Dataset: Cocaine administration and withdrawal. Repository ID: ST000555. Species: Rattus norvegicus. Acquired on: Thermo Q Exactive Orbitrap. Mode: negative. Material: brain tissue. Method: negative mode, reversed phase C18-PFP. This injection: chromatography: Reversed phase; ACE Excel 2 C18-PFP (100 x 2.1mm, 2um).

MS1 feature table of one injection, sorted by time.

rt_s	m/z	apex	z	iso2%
362	944.4	1.3e4	-	-
362	872.6	1.3e4	-	-
362	847.4	1.2e4	-	-
362	921.4	1.1e4	-	-
362	698.9	1.1e4	1	-
362	990.0	9.6e3	-	-
362	840.5	7.6e3	-	-
362	602.5	7.6e3	-	-
362	494.6	6.5e3	-	-
362	678.7	6.0e3	-	-
362	555.5	5.9e3	-	-
362	357.0	5.9e3	-	-
362	451.7	5.6e3	-	-
363	726.5	2.6e4	-	-
363	820.0	1.8e4	-	-
363	829.4	1.7e4	1	-
363	351.4	1.6e4	-	-
363	681.4	1.4e4	-	-
363	664.8	1.3e4	-	-
363	736.7	1.3e4	-	-
363	971.7	1.2e4	-	-
363	87.0	1.1e4	-	-
363	670.7	9.9e3	-	-
363	766.6	9.2e3	-	-
363	984.4	9.0e3	-	-
363	784.3	8.6e3	-	-
363	907.1	8.4e3	-	-
363	629.8	7.6e3	-	-
363	637.4	7.3e3	-	-
363	892.5	7.0e3	-	-
363	151.0	6.9e3	-	-
363	135.0	6.2e3	-	-
363	365.4	5.7e3	-	-
363	325.4	2.2e4	-	-
363	834.5	2.1e4	-	-
363	980.8	2.0e4	-	-
363	978.4	2.0e4	-	-
363	953.4	1.7e4	-	-
363	797.5	1.4e4	-	-
363	813.7	1.1e4	1	-
363	954.9	1.0e4	-	-
363	389.3	9.6e3	-	-
363	802.6	8.7e3	-	-
363	652.4	7.1e3	-	-
363	685.3	6.8e3	-	-
363	782.3	2.8e4	1	-
363	654.9	1.7e4	-	-
363	674.7	1.7e4	-	-
363	113.0	1.7e4	-	-
363	680.5	1.3e4	-	-
363	918.1	1.0e4	-	-
363	635.6	1.0e4	-	-
363	683.6	9.8e3	1	-
363	740.5	9.3e3	-	-
363	748.2	8.5e3	-	-
363	670.4	7.9e3	-	-
363	968.2	6.2e3	-	-
363	948.3	6.0e3	-	-
364	807.5	2.7e4	1	-
364	915.3	2.0e4	-	-
364	928.7	1.6e4	-	-
364	845.6	1.4e4	1	-
364	762.6	1.4e4	1	-
364	927.2	1.1e4	-	-
364	782.9	1.1e4	-	-
364	946.4	9.9e3	-	-
364	251.1	8.9e3	-	-
364	995.9	8.3e3	-	-
364	229.1	8.1e3	-	-
364	933.1	8.0e3	-	-
364	587.4	7.2e3	-	-
364	804.6	2.0e4	-	-
364	896.8	2.0e4	-	-
364	311.3	1.7e4	-	-
364	900.5	1.7e4	-	-
364	941.8	1.4e4	-	-
364	924.6	1.2e4	-	-
364	364.4	1.1e4	-	-
364	943.9	1.0e4	-	-
364	507.4	1.0e4	1	-
364	838.5	7.6e3	-	-
364	479.6	7.2e3	-	-
364	969.6	6.9e3	-	-
365	301.3	2.7e4	1	-
365	632.5	2.2e4	1	-
365	447.5	2.1e4	1	-
365	157.2	1.8e4	-	-
365	854.6	1.5e4	1	-
365	709.4	1.4e4	-	-
365	960.1	1.4e4	-	-
365	675.7	1.3e4	-	-
365	628.6	1.2e4	-	-
365	982.0	1.2e4	-	-
365	909.4	1.1e4	-	-
365	905.5	9.8e3	-	-
365	562.7	9.7e3	-	-
365	353.7	8.4e3	-	-
365	974.8	6.0e3	-	-
365	697.7	6.0e3	-	-
365	329.4	2.7e4	-	-
